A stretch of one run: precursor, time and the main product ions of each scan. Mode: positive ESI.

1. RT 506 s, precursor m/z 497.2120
MAJOR (>50%) | 210.0853
MODERATE (15-50%) | 110.0345
MINOR (<15%) | 123.0410 123.0488 209.0808 211.0893 309.1301 311.1496 397.1851

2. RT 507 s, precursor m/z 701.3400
MAJOR (>50%) | 105.0688 131.0818 147.0757 177.1185 182.1233 191.1272 208.1319 314.2009 337.2101 352.0843 413.1911 413.2103 419.3033 424.2614 483.2432 493.7880 536.2571 554.1467 566.2621 577.2488 581.4301 585.0557 600.3147 604.2322 610.4094 614.3325 628.7454 667.1248 667.3644
MODERATE (15-50%) | 149.1326 224.1367 297.0001 340.1511 358.1075 361.2262 685.7706

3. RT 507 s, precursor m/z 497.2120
MAJOR (>50%) | 210.0862
MODERATE (15-50%) | 110.0344
MINOR (<15%) | 123.0422 211.0836 211.0944 309.1267 309.1459 311.1498 397.1995

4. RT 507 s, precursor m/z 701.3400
MAJOR (>50%) | 701.3449
MINOR (<15%) | 101.0650 103.0751 221.1128 222.0977 239.2228 240.9098 247.1416 251.1146 266.1355 276.1997 346.2149 390.3757 413.2047 418.4562 435.1564 439.2677 452.0115 499.3027 500.2784 511.1726 515.3250 534.2086 544.4064 557.8372 558.7742 573.2165 575.3442 596.3313 627.3362 641.7925 643.2942 657.2443 661.3157 667.8650 684.3898

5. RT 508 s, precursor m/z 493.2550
MAJOR (>50%) | 120.0814 219.1506 247.1462 267.1544
MODERATE (15-50%) | 171.1485 199.1452 248.1476 295.1436 296.1456
MINOR (<15%) | 72.0894 100.1129 103.0573 126.1356 127.0743 135.0811 149.0280 198.1475 219.1649 220.1555 229.1404 247.0977 268.1531 273.1942 274.1989 279.1278 291.2415 301.1912 302.1886 336.0883 346.2113 349.1992 352.1834 415.2738 439.2555 449.3162 450.2536

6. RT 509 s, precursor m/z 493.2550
MAJOR (>50%) | 120.0817 219.1484 247.1427
MODERATE (15-50%) | 171.1486 219.1658 267.1490 295.1480
MINOR (<15%) | 112.1158 135.1119 143.0783 152.0396 173.1302 177.1314 189.1335 191.1456 199.1400 199.1487 200.1434 200.1542 213.1364 220.1539 229.1471 233.1591 235.0904 248.1479 256.1845 273.2015 275.7870 296.1445 296.1542 313.1984 374.2328 376.2060 394.1657 434.2190 475.2770

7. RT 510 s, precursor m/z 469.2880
MAJOR (>50%) | 305.1094
MODERATE (15-50%) | 136.9243 259.1142 306.1130

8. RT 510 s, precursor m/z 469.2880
MAJOR (>50%) | 305.1107
MODERATE (15-50%) | 259.1169
MINOR (<15%) | 136.9254 306.1082 306.1217 429.1906

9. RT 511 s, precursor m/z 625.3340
MAJOR (>50%) | 399.1710 445.3172 453.1971 527.3131
MODERATE (15-50%) | 151.1144 166.0830 207.0925 225.1688 235.0634 240.2281 250.1145 281.1411 311.1311 337.2383 341.2214 376.1438 381.0895 404.0916 409.2143 417.2026 420.2143 429.3358 445.2925 446.3194 471.7793 509.2366 512.7970 524.3079 528.3314 528.3628 533.4188 542.1465 548.3057 607.4214 608.1763 609.3865

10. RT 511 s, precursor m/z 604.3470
MAJOR (>50%) | 227.1284 399.2381 415.2295 569.3271
MODERATE (15-50%) | 147.1256 397.2229 501.2380 507.3920 563.7867 569.3466 570.3356 597.3585
MINOR (<15%) | 137.0985 164.0886 169.0498 199.1346 228.1267 327.2099 337.2184 363.1786 397.2375 397.2597 400.2486 418.0376 426.2669 437.3340 471.7975 485.3413 487.2939 493.7567 518.7737 523.9909 533.1735 569.2751 579.8522 586.3905

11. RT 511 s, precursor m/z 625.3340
MAJOR (>50%) | 445.3145 527.3235 527.3450
MODERATE (15-50%) | 173.1390 207.0665 212.1529 311.1208 311.1314 312.1321 337.2294 337.2407 338.0837 340.1574 346.8422 370.3311 409.2052 409.2279 414.1367 433.2107 437.2200 444.2320 445.2990 446.3224 452.2531 507.3048 517.2545 527.3018 529.2953 541.3431 545.3439 557.3603 570.1802 580.3171 584.2976 584.9849 608.3030

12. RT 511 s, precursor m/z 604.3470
MAJOR (>50%) | 227.1263 397.2272 399.2369 569.3286
MODERATE (15-50%) | 125.0997 171.1067 227.1371 400.2408 415.2236 569.3508 570.3455
MINOR (<15%) | 97.1029 115.1036 169.0548 171.0983 224.2386 225.0062 228.1334 228.1438 275.0924 305.1227 321.1320 381.2019 390.2752 391.2732 399.2796 416.2392 418.1645 533.3056 542.1692 552.3288 554.5212 560.2640 561.2524 568.3636 570.3204

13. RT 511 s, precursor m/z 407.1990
MAJOR (>50%) | 194.1102
MODERATE (15-50%) | 107.0668 133.1039 174.1310 219.7456 279.1583 281.1558 293.1566 304.2285
MINOR (<15%) | 83.0863 94.0595 106.0586 120.0841 135.1121 143.0896 181.0838 193.0858 193.1026 206.0706 207.1367 220.0944 230.1988 241.1245 246.1676 260.2055 263.1352 273.0777 293.1467 293.1724 299.1731 311.0659 333.2993 345.2729 367.1573 380.2039 389.2889

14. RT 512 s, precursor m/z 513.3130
MAJOR (>50%) | 303.1412
MODERATE (15-50%) | 303.1539
MINOR (<15%) | 98.0953 137.1019 148.0447 165.1276 174.0031 176.0551 179.0629 180.1550 210.0333 214.1085 226.0637 226.1088 247.1291 261.1304 263.1150 268.8544 284.1356 331.2812 343.1209 359.2557 371.2805 379.1280 388.2849 393.2002 397.0939 415.2415 426.2130 427.1827 467.2438 467.2769 473.1886 473.2202 495.2872 496.3241

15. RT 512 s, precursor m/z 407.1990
MAJOR (>50%) | 194.1172
MODERATE (15-50%) | 236.1480 287.1424 293.1507 325.1552 354.1142
MINOR (<15%) | 94.0601 106.0800 107.0653 126.1029 142.1563 144.1091 145.1131 155.0391 157.1031 171.1108 174.1296 177.0310 195.0977 206.1102 213.0834 222.0833 245.8792 262.0717 267.1737 269.1433 272.2097 274.1757 279.1151 290.0952 290.1725 303.2258 321.2247 325.2781 346.2879 359.1974

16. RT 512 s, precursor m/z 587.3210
MAJOR (>50%) | 227.1284 399.2363 422.2254
MODERATE (15-50%) | 107.0867 109.1013 133.0842 171.1044 227.1432 242.0845 397.2285 415.2358 428.2643 437.1911 569.3282
MINOR (<15%) | 100.1135 113.1347 117.0920 171.0811 171.0956 177.1172 266.2156 331.2132 336.1631 361.1985 382.2322 387.6768 400.2369 420.1011 435.3174 449.9490 456.2283 470.2116 470.2846 488.2267 501.3241 551.3347

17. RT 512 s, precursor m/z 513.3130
MAJOR (>50%) | 303.1414
MINOR (<15%) | 157.0871 166.0884 173.0669 173.0878 200.0919 200.1355 203.0974 215.0883 230.1357 253.0084 260.9969 270.1267 270.1996 276.1121 278.2309 282.0874 291.1685 301.2213 305.1368 310.2224 314.0445 327.9128 332.1606 333.2893 371.2229 381.0996 393.2862 395.2720 427.2584 431.1745 431.2182 458.2944 466.1744 467.2768 496.2393

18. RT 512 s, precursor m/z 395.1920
MAJOR (>50%) | 202.0961 338.1471 380.2042
MODERATE (15-50%) | 83.0848 93.0818 97.0405 119.0884 124.0512 129.1277 140.1025 142.9433 147.1235 151.1178 193.0570 205.0810 206.1603 229.1250 254.2479 271.1691 282.0998 283.1020 309.2140 321.1730 324.1468 331.2024 337.1451 339.1497 339.1634 340.1576 354.0034 359.2584 381.1852
MINOR (<15%) | 121.0643 123.0746 339.2716 355.1865

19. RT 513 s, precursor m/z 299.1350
MAJOR (>50%) | 100.0772 227.0703 240.2328 243.1016 269.1166
MODERATE (15-50%) | 99.0978 105.0721 115.0515 137.0516 137.0597 150.1246 175.1321 176.1257 182.0756 190.1735 197.0977 215.1049 215.1184 238.1369 243.1128 250.9886 265.0226 281.0436 282.0514
MINOR (<15%) | 99.0900 107.0880 137.0956 152.0895 187.1137 197.1114 228.0810 241.0908 250.9993 265.1140 270.1210 271.1205

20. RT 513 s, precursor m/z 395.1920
MAJOR (>50%) | 202.0903 339.1600 380.1995 395.1862
MODERATE (15-50%) | 57.0736 77.0420 105.0748 113.0571 121.1009 133.0407 134.0768 138.0664 138.9817 144.9451 152.0747 153.0993 156.9952 160.0795 165.1615 184.0786 196.0993 207.1072 224.1747 242.1577 265.9223 297.1387 298.1822 313.1343 313.1644 314.2090 325.1968 337.1740 338.1491 343.1044 352.2160 377.3473

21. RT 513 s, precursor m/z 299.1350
MAJOR (>50%) | 100.0755 225.0933 227.0698 240.2330
MODERATE (15-50%) | 99.0912 119.0881 137.0604 137.0677 147.0163 175.1064 176.1120 197.0972 198.0668 242.1648 243.0943 243.1104 244.0966 244.1075 254.0948 265.0193 269.1191
MINOR (<15%) | 97.1016 99.0966 100.0842 109.0639 115.0612 138.0886 154.8092 196.1187 201.0883 210.0695 224.0699 230.1409 242.0825 259.1786 281.0475

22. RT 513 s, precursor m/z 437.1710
MAJOR (>50%) | 396.2234 397.2320
MODERATE (15-50%) | 87.0437 123.0425 173.1401 179.1077 208.1257 215.1803 219.1759 221.0787 237.1304 239.1589 263.1366 265.0905 277.1429 282.1042 303.1199 312.0784 321.1265 322.2086 339.1618 340.1546 345.2143 351.1995 353.2505 355.1292 357.1234 362.1639 363.2206 373.3105 383.1936 390.3251 402.3069 409.2268 419.3004 429.2106

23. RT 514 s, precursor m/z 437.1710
MAJOR (>50%) | 219.1735 245.1262 275.0879 295.1218 311.1294 396.2099 397.1678
MODERATE (15-50%) | 83.0916 91.0531 93.0712 135.0863 148.0846 173.1369 219.0999 238.1434 245.1152 245.2222 261.1794 268.1389 271.1812 283.2405 286.2433 302.0978 303.1210 309.1671 311.1131 318.7714 340.1584 356.1420 375.3042 377.1896 378.2838 396.2214 408.7826 409.3413 419.3084

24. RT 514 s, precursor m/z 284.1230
MAJOR (>50%) | 131.0924 223.1731 243.1744 266.2028
MODERATE (15-50%) | 83.0192 103.0111 105.0352 105.0709 109.1066 111.0435 117.0284 119.0816 122.1096 131.0245 133.1006 144.0849 158.1029 172.0878 173.8647 175.0755 181.1612 182.1103 184.0509 186.1298 188.1509 201.1078 213.0731 213.1499 214.1575 227.1356 227.1658 236.1338 239.1420 239.1895 240.1788 241.1824

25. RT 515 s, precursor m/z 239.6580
MAJOR (>50%) | 200.2011
MODERATE (15-50%) | 88.0760 102.0916
MINOR (<15%) | 116.1070

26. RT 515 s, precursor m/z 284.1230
MAJOR (>50%) | 220.0728 238.1432 266.1971 267.2292 268.0341
MODERATE (15-50%) | 71.0629 109.0720 133.0741 139.1069 142.0802 143.0932 145.1057 146.0902 153.0543 159.0892 161.0591 167.1381 183.1181 185.1356 186.1330 199.1411 200.1182 200.1438 201.1493 206.1029 209.0899 210.1140 213.1528 213.1619 226.1597 243.2111 254.1915 255.1903 257.1866 265.1451 267.1209

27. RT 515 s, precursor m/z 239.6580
MAJOR (>50%) | 200.2010
MODERATE (15-50%) | 88.0759 102.0913
MINOR (<15%) | 116.1073

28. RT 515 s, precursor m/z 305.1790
MAJOR (>50%) | 95.0837 109.0993 125.1195 139.0634 155.0423 161.1357 161.1487 181.1008 194.1101 206.1198 231.1709 276.1078 287.2669
MODERATE (15-50%) | 98.0985 105.0789 106.0115 108.0907 120.0601 123.0186 131.0643 135.0788 143.0859 159.0647 165.0892 186.1068 198.1391 213.1310 222.1305 224.1151 229.0684 231.1320 246.0823 257.0652 260.1992 272.1219 287.2469

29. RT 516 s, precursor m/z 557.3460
MAJOR (>50%) | 259.1137 347.1624 543.1456
MODERATE (15-50%) | 84.0966 95.0881 98.0921 113.0601 150.0261 153.0857 153.0940 187.1479 192.1402 225.0677 232.0710 241.1231 258.0855 259.1265 279.1412 302.1559 304.1425 319.1448 343.1333 347.1877 347.2469 348.1708 383.1818 411.2574 439.2276 455.9942 472.7350 476.1641 483.1734 498.2605 504.6736 511.3191 549.1312

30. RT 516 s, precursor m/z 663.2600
MAJOR (>50%) | 343.1321
MODERATE (15-50%) | 344.1317
MINOR (<15%) | 210.0837 292.1681 321.1948 343.1532 440.7652 442.0171 451.2534 455.1597 463.1539 464.7318 503.1229 528.3025 535.2112 575.2807 577.4283 580.9760 581.3281 623.1743 626.3483 641.7111 646.3450 647.3757

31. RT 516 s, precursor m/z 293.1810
MAJOR (>50%) | 145.1014 276.1049
MODERATE (15-50%) | 79.0537 81.0668 91.0547 93.0714 95.0474 95.0522 95.0874 107.0517 107.0898 109.0695 117.0665 119.0843 121.1014 131.0866 135.0828 135.1210 146.0977 149.1022 159.1256 163.1114 221.0281 234.1339 247.8898 277.1032
MINOR (<15%) | 71.0496 79.9492 143.0916 155.1069 160.1301 167.0171 175.1513 211.0623 224.0092 238.1169

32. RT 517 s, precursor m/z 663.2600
MAJOR (>50%) | 343.1310
MINOR (<15%) | 89.0672 231.1479 235.1419 342.9709 344.1378 389.2434 440.2446 451.2181 507.1947 559.1516 587.3104 605.3475 614.8339 619.2526 632.2723 638.9325

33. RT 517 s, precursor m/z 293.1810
MAJOR (>50%) | 93.0704 95.0483 149.0966
MODERATE (15-50%) | 65.0372 81.0741 95.0556 96.0443 105.0688 123.0790 123.0857 131.0524 131.0950 135.1145 136.1224 143.0884 145.1050 146.0960 146.1132 147.0455 151.1149 163.1116 165.1330 222.1257 252.1249 262.0802 265.1856 276.0943 276.1068
MINOR (<15%) | 69.0664 95.0841 111.0819 131.0890 132.0887 165.1004 179.0023 209.1128

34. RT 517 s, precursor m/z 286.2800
MAJOR (>50%) | 137.9742 145.0981 174.0594 268.2903 268.3026
MODERATE (15-50%) | 62.0627 71.0816 85.0994 105.0364 144.0938 149.0660 159.1019 169.0174 170.0729 170.1068 171.0415 186.0531 187.0525 195.0795 196.1111 199.1536 200.0593 201.0857 205.1191 228.1764 241.2337 242.2485 253.9774 258.1092 268.2697 269.1531 269.2996 271.0841 271.1530 272.1373 280.8771

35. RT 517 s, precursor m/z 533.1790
MAJOR (>50%) | 229.0485
MODERATE (15-50%) | 207.0728
MINOR (<15%) | 77.0423 149.0238 171.0016 230.0547 265.1075 335.2380 346.2530 363.1873 368.1868 431.1540 441.6646 533.1718

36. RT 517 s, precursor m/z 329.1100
MAJOR (>50%) | 105.0331 159.0397 159.0470
MODERATE (15-50%) | 67.0556 103.0553 105.0291 105.0395 131.0462 135.0492 166.0855 195.1252 219.1132 223.1190 241.1214 247.2223 289.1591 289.2459
MINOR (<15%) | 91.0535 91.0592 95.0875 103.0257 106.0360 107.0908 109.1086 121.0611 121.0676 145.0606 167.0910 196.0809 198.0954 199.1089 224.1199 225.1212 240.2644 261.1446 283.1432

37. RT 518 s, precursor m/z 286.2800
MAJOR (>50%) | 105.0331 268.3156
MODERATE (15-50%) | 58.0639 62.0609 69.0760 95.0945 99.9806 119.0166 129.0736 131.0873 135.0758 143.0869 146.0909 160.1124 179.0891 183.0682 186.1218 186.1339 187.1431 198.1391 199.0768 201.1562 211.1031 212.1504 214.1577 245.1422 268.2941 269.2928 270.1530
MINOR (<15%) | 91.0522 95.0784 123.1117 124.0366 154.9993 189.0595 215.1279

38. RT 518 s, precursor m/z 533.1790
MAJOR (>50%) | 229.0518
MODERATE (15-50%) | 207.0673 229.0422
MINOR (<15%) | 149.0266 157.0844 230.0533 235.1361 265.1169 266.0742 297.1849 314.7030 352.1736 417.1220 447.2267 456.3616 463.3582 463.7283 481.2484 491.2903 515.2988 515.3258

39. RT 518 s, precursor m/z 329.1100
MAJOR (>50%) | 105.0321 131.0451 223.1119
MODERATE (15-50%) | 70.0698 77.0469 119.0897 131.0548 135.0420 135.0503 135.1216 137.0757 149.1254 152.0812 159.0353 159.0450 159.0547 179.0921 203.0784 219.0928 268.2624 269.1290 284.2016 300.2668
MINOR (<15%) | 75.0259 78.0395 126.9696 132.0517 137.1376 156.8059 164.0370 170.0387 194.0678 196.1295 204.9794 215.0737 269.2668

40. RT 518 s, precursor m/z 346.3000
MAJOR (>50%) | 298.3106
MODERATE (15-50%) | 122.0823 299.3118
MINOR (<15%) | 81.0723 88.0752 88.0802 95.0880 107.0483 107.0833 110.0684 117.0755 118.0872 131.0860 135.0510 135.0876 140.0694 151.0767 158.0342 163.1104 171.0272 187.1012 197.9980 219.1541 222.9769 222.9902 223.9793 241.1280 264.0402 264.0957 264.1188 272.1229 287.1723 299.3261 302.3076 328.3299 329.2235

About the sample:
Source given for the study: cover crops
Preparation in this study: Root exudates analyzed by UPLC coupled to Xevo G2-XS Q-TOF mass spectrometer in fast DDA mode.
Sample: material: root exudate
Project: CoverCrop RootExudates LCMS/MS DDA
